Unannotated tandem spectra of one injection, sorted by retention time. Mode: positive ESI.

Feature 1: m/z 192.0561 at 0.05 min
[87.044,2],[87.092,4],[105.963,2],[107.960,7],[123.965,3],[149.014,12],[151.029,100],[151.950,3],[152.032,5],[153.028,14],[167.024,10],[169.040,54],[170.043,3],[171.038,10],[179.036,9],[192.056,3]

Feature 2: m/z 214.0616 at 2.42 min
[55.972,5],[59.895,4],[69.070,5],[70.065,6],[84.960,13],[88.076,8],[97.065,6],[107.086,7],[109.065,8],[153.971,5],[154.066,5],[155.064,5],[192.978,10],[194.823,5],[199.145,4],[214.061,100]

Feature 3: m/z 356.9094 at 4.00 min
[78.088,4],[90.977,100],[220.935,65],[288.923,27]

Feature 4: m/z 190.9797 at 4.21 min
[59.050,14],[82.014,7],[86.993,2],[100.025,10],[105.963,100],[107.960,17],[110.009,28],[119.049,7],[121.967,2],[123.965,4],[128.020,98],[133.065,4],[146.030,8],[149.953,33],[151.035,5],[151.950,9],[167.964,14],[169.040,2]

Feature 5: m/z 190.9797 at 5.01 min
[59.050,9],[68.982,2],[82.014,8],[86.993,4],[100.024,9],[105.004,2],[105.963,95],[106.967,2],[107.960,19],[110.009,26],[121.966,3],[123.965,2],[128.020,100],[133.065,3],[146.030,7],[149.953,34],[151.029,8],[151.035,5],[151.950,7],[166.982,6],[167.964,9],[169.040,6]

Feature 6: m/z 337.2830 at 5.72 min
[57.070,4],[57.948,4],[80.948,8],[89.060,10],[90.977,7],[126.011,5],[135.003,11],[137.058,4],[151.097,12],[152.993,6],[163.188,5],[168.128,5],[172.905,5],[182.934,5],[188.064,5],[299.798,5],[312.148,6],[337.283,100]

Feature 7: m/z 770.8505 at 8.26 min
[67.894,4],[90.977,52],[92.040,3],[135.046,3],[158.964,64],[181.184,4],[181.981,3],[226.952,100],[298.823,4],[362.927,10],[430.915,4],[450.548,4],[598.983,4],[712.731,4]

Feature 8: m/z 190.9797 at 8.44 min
[67.935,3],[82.014,6],[86.993,4],[100.024,9],[105.003,3],[105.963,70],[107.960,17],[110.009,31],[121.966,7],[123.965,6],[126.972,5],[128.020,100],[140.952,6],[144.983,2],[146.030,9],[146.097,2],[146.975,2],[149.953,27],[151.036,6],[151.950,5],[167.964,9]

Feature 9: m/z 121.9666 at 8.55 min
[56.965,24],[61.008,4],[62.929,9],[70.013,51],[79.018,100],[88.023,26],[100.024,3],[103.956,3],[121.966,13]

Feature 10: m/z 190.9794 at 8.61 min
[59.050,9],[82.014,6],[100.024,7],[103.956,7],[105.963,79],[107.960,16],[110.009,23],[121.966,35],[123.965,34],[128.020,100],[144.983,8],[146.030,9],[146.097,4],[146.981,5],[148.977,9],[149.953,29],[151.035,4],[151.950,6],[166.982,5],[166.987,6],[167.964,9],[167.977,4]

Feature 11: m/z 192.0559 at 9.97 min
[59.050,6],[87.092,3],[105.963,7],[107.960,28],[110.009,5],[123.965,10],[128.020,21],[135.044,3],[149.014,10],[151.029,100],[151.950,9],[152.032,3],[153.027,11],[167.024,7],[168.008,5],[169.040,54],[169.961,2],[170.006,5],[170.043,3],[170.973,4],[171.038,8],[179.035,7]

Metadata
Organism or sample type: Homo sapiens
Instrument: Q Exactive
Study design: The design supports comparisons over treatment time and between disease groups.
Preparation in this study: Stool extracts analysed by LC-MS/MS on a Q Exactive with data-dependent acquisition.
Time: week 2
Material: feces
Clinical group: inflammatory bowel disease
Data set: Untargeted Metabolomics Samples UCSD
Keywords: untargeted metabolomics, LCMS
Accession: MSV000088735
